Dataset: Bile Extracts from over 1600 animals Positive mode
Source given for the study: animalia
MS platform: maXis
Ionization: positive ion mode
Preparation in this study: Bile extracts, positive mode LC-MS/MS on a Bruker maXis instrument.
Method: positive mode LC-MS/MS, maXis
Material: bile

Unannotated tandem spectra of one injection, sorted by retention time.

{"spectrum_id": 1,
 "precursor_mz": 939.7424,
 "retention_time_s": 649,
 "peaks": [[158.9662, 80], [200.9503, 80], [226.9506, 1000], [270.9689, 54], [292.9398, 58], [294.8720, 58], [294.9394, 68], [319.2137, 48], [321.1931, 60], [335.2179, 118], [336.9139, 54], [341.1916, 50], [352.9031, 60], [362.9236, 205], [396.8682, 52], [430.9041, 178], [472.8868, 54], [474.9394, 64], [528.8538, 70], [641.4786, 74], [643.5134, 71], [653.4668, 134], [655.4992, 48], [657.4814, 64], [659.4766, 48], [659.5085, 76], [868.6835, 120], [869.6769, 99], [871.7259, 48], [935.6436, 82], [935.7209, 77], [936.6928, 94], [936.7440, 192], [937.5333, 50], [937.6185, 73], [937.7435, 480]]}

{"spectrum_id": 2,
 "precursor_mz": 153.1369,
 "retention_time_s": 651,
 "peaks": [[96.0726, 152], [111.0869, 95], [112.0949, 70], [125.0972, 44], [137.1088, 41], [153.1356, 1000]]}

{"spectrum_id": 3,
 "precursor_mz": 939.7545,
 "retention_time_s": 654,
 "peaks": [[158.9698, 148], [176.0584, 53], [177.0011, 48], [216.9240, 92], [218.9201, 56], [226.9518, 1000], [265.9494, 46], [268.9485, 74], [270.9635, 86], [294.9043, 54], [294.9444, 49], [321.2261, 48], [333.1790, 113], [362.9251, 210], [430.8849, 86], [430.9168, 85], [498.9078, 54], [507.4285, 46], [534.8752, 46], [566.8928, 55], [641.4990, 78], [653.4534, 79], [654.4797, 48], [655.4845, 66], [657.5162, 135], [658.4754, 68], [868.6596, 49], [868.7106, 60], [869.7247, 156], [870.7204, 60], [935.7327, 177], [936.6955, 142], [936.7439, 108], [937.6381, 83], [937.7523, 352], [939.7657, 287]]}

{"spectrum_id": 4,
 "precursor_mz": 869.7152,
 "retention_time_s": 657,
 "peaks": [[96.0915, 67], [158.9625, 189], [176.0652, 82], [184.1340, 49], [216.9193, 61], [226.9499, 1000], [227.9407, 48], [256.8991, 46], [270.9384, 49], [270.9764, 97], [293.2169, 56], [294.9471, 54], [317.2136, 80], [321.2127, 107], [321.2445, 274], [328.9493, 46], [336.9188, 59], [362.8497, 53], [362.9230, 228], [392.0272, 61], [430.9076, 87], [459.9400, 67], [549.3183, 49], [573.5024, 53], [585.4522, 119], [591.4762, 50], [612.4574, 48], [613.4727, 128], [614.4720, 52], [795.5214, 51], [865.7114, 106], [866.7115, 65], [867.6522, 166], [867.7014, 176], [869.7164, 778]]}

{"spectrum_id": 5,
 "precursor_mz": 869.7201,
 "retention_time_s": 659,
 "peaks": [[134.9957, 68], [158.9320, 55], [158.9691, 168], [174.9577, 51], [191.0308, 83], [226.9507, 631], [227.9535, 75], [294.9353, 92], [321.1942, 63], [321.2420, 204], [322.2439, 85], [326.8990, 48], [331.2977, 53], [342.0966, 49], [362.9230, 160], [397.1949, 46], [430.9010, 71], [550.4989, 48], [566.8929, 65], [577.5012, 58], [585.2878, 57], [586.4521, 65], [593.5261, 52], [611.4415, 83], [613.4470, 85], [613.4756, 102], [614.5004, 57], [615.5033, 60], [641.5019, 50], [731.5919, 48], [735.6071, 54], [866.6748, 85], [867.5989, 47], [867.6407, 92], [867.7016, 65], [869.7234, 1000]]}

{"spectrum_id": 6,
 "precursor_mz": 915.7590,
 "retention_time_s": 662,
 "peaks": [[146.9788, 58], [158.9628, 72], [200.9355, 89], [226.9243, 81], [226.9511, 445], [270.9886, 80], [294.9376, 103], [317.2055, 207], [318.2115, 126], [337.2343, 258], [338.2314, 102], [339.2377, 190], [472.8933, 66], [577.5182, 81], [615.5054, 57], [631.4615, 86], [631.5024, 70], [632.4932, 98], [633.4621, 63], [633.5096, 60], [634.4884, 90], [637.3962, 68], [637.4680, 112], [638.5106, 65], [639.5010, 62], [657.5060, 92], [660.5284, 80], [844.7160, 64], [845.6033, 63], [850.6526, 144], [851.6911, 70], [893.7255, 70], [912.6094, 58], [912.7258, 111], [913.7443, 798], [915.7604, 1000]]}

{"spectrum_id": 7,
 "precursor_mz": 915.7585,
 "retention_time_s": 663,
 "peaks": [[134.9940, 72], [147.1087, 62], [200.9499, 70], [226.9511, 374], [270.9865, 63], [317.1832, 89], [317.2111, 91], [318.2094, 62], [337.2353, 427], [338.2469, 97], [339.2063, 63], [339.2445, 114], [362.9275, 74], [430.8987, 83], [509.2069, 70], [577.5150, 58], [599.5038, 64], [615.4923, 91], [631.4803, 104], [632.4988, 95], [633.4855, 56], [637.4500, 113], [637.4885, 209], [639.4841, 89], [657.4964, 135], [659.4964, 112], [661.5073, 72], [844.6614, 69], [844.7207, 98], [845.6730, 81], [850.6741, 204], [911.7340, 74], [912.7570, 91], [913.5599, 77], [913.7448, 749], [915.7581, 1000]]}

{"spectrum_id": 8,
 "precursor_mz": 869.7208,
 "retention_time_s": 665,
 "peaks": [[109.0933, 28], [158.9657, 65], [176.0572, 38], [216.9275, 32], [226.9518, 266], [260.9371, 29], [293.2016, 62], [319.1967, 30], [319.2213, 54], [320.2234, 34], [321.2376, 188], [322.2290, 52], [322.2501, 47], [336.9424, 29], [362.8727, 35], [362.9286, 52], [391.9606, 37], [430.9090, 38], [549.4626, 34], [549.5001, 34], [571.4655, 44], [585.4318, 41], [586.4559, 34], [587.4690, 37], [611.4567, 43], [612.4705, 38], [613.4680, 76], [614.4747, 60], [615.4881, 65], [630.5851, 34], [641.5172, 34], [642.5065, 37], [865.6841, 42], [866.6852, 86], [867.7043, 164], [869.7197, 1000]]}

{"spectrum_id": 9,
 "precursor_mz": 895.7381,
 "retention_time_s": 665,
 "peaks": [[95.0838, 80], [127.1070, 56], [135.1271, 56], [158.9662, 120], [216.9254, 161], [218.9245, 80], [226.9127, 62], [226.9503, 283], [227.9507, 73], [270.9812, 73], [294.9282, 87], [295.2319, 56], [303.2296, 56], [317.2004, 69], [321.2353, 98], [322.2469, 58], [352.9063, 109], [430.9038, 74], [442.9648, 53], [556.8668, 100], [575.4920, 61], [597.4620, 53], [611.4600, 111], [613.4720, 63], [614.4722, 59], [637.4766, 196], [641.5226, 53], [642.5154, 70], [690.4063, 54], [769.5831, 66], [891.7084, 98], [892.7225, 110], [893.5807, 63], [893.6778, 127], [893.7403, 188], [895.7343, 1000]]}

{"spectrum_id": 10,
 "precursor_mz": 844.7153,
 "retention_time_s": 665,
 "peaks": [[158.9619, 193], [200.9516, 113], [211.2065, 72], [216.9132, 91], [226.9469, 557], [231.1337, 83], [239.2141, 73], [243.9453, 87], [244.9889, 84], [294.9444, 92], [319.2213, 220], [321.2414, 160], [362.9218, 188], [436.8950, 81], [523.4688, 86], [545.4625, 85], [546.4329, 81], [548.4352, 82], [559.4355, 99], [585.4598, 83], [586.4568, 137], [587.4638, 270], [588.4672, 93], [589.4219, 73], [613.4773, 78], [615.4959, 211], [841.6555, 409], [841.6965, 666], [842.5100, 76], [842.6185, 142], [842.6909, 625], [844.7057, 1000]]}

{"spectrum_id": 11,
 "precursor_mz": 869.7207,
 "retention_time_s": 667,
 "peaks": [[109.0992, 26], [123.1178, 19], [158.9640, 76], [192.9191, 19], [226.9474, 229], [239.1244, 25], [293.2051, 23], [294.1987, 20], [311.2422, 21], [313.2746, 21], [319.2257, 52], [320.2321, 21], [321.2358, 129], [362.8687, 24], [362.9283, 76], [430.9127, 40], [549.5098, 24], [571.4467, 24], [571.4764, 35], [572.4436, 27], [573.4721, 26], [587.4565, 36], [591.4921, 21], [599.4987, 33], [611.4758, 36], [613.4415, 51], [613.4831, 78], [614.4907, 22], [615.4838, 59], [616.4982, 31], [641.4937, 34], [866.6898, 23], [867.4984, 19], [867.6049, 43], [867.6862, 184], [869.7213, 1000]]}

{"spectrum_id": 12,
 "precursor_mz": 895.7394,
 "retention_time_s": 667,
 "peaks": [[158.9623, 44], [215.0657, 43], [216.9232, 198], [226.9442, 133], [237.2332, 53], [247.1380, 54], [260.9425, 40], [291.8962, 42], [293.2156, 40], [319.2382, 66], [321.2331, 158], [337.2720, 53], [351.0114, 48], [352.8990, 87], [362.9223, 133], [420.8712, 83], [430.8976, 50], [432.3808, 39], [597.4752, 71], [598.5042, 85], [612.4468, 44], [613.4797, 89], [614.4878, 49], [637.4740, 115], [641.5262, 133], [759.6390, 46], [891.7033, 77], [892.5621, 61], [892.7207, 73], [893.6866, 94], [893.7199, 88], [895.7460, 1000]]}
